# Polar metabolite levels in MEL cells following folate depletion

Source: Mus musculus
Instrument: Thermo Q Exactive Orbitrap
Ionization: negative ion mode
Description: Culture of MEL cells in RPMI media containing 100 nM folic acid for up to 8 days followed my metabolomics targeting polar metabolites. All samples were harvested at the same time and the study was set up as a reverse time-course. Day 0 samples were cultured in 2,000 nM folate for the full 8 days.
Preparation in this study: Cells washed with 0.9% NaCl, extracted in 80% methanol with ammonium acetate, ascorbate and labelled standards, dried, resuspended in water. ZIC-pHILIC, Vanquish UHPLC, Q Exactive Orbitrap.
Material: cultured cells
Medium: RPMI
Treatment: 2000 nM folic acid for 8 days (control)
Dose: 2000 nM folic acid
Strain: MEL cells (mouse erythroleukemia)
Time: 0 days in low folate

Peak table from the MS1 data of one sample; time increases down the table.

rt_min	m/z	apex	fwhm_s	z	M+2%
10.51	405.046	4.9e4	14	-	-
10.51	190.949	4.7e4	16	-	-
10.51	498.105	3.7e4	12	-	-
10.55	239.017	4.0e5	12	-	-
10.55	229.084	2.6e5	16	-	-
10.55	191.029	1.9e5	18	-	-
10.55	173.017	1.6e5	9	-	-
10.55	213.002	1.6e5	23	-	-
10.55	405.031	1.3e5	16	-	-
10.55	147.036	1.2e5	14	-	-
10.55	191.027	9.9e4	14	-	-
10.55	246.978	8.9e4	18	-	-
10.55	129.024	8.9e4	9	-	-
10.55	160.950	8.4e4	37	-	-
10.55	230.016	6.8e4	16	-	-
10.55	152.036	6.7e4	30	-	-
10.55	293.014	6.5e4	16	-	-
10.55	190.932	5.4e4	16	-	-
10.55	192.974	5.4e4	18	-	-
10.55	143.035	4.9e4	14	-	-
10.55	605.196	4.8e4	9	-	-
10.55	407.045	4.6e4	14	-	-
10.58	152.981	5.1e5	21	-	-
10.58	247.031	4.8e5	14	-	-
10.58	321.048	3.6e5	16	-	-
10.58	419.069	2.8e5	18	-	-
10.58	163.025	2.7e5	28	-	-
10.58	408.048	2.6e5	32	-	-
10.58	294.994	2.5e5	30	-	-
10.58	142.999	2.3e5	28	-	-
10.58	130.999	1.6e5	28	-	-
10.58	200.021	1.4e5	23	-	-
10.58	197.987	1.4e5	14	-	-
10.58	208.047	1.1e5	18	-	-
10.58	112.012	1.1e5	32	-	-
10.58	423.041	9.0e4	16	-	-
10.58	100.041	8.2e4	51	-	-
10.58	421.041	8.1e4	16	-	-
10.58	370.061	7.4e4	25	-	-
10.58	166.997	7.0e4	9	-	-
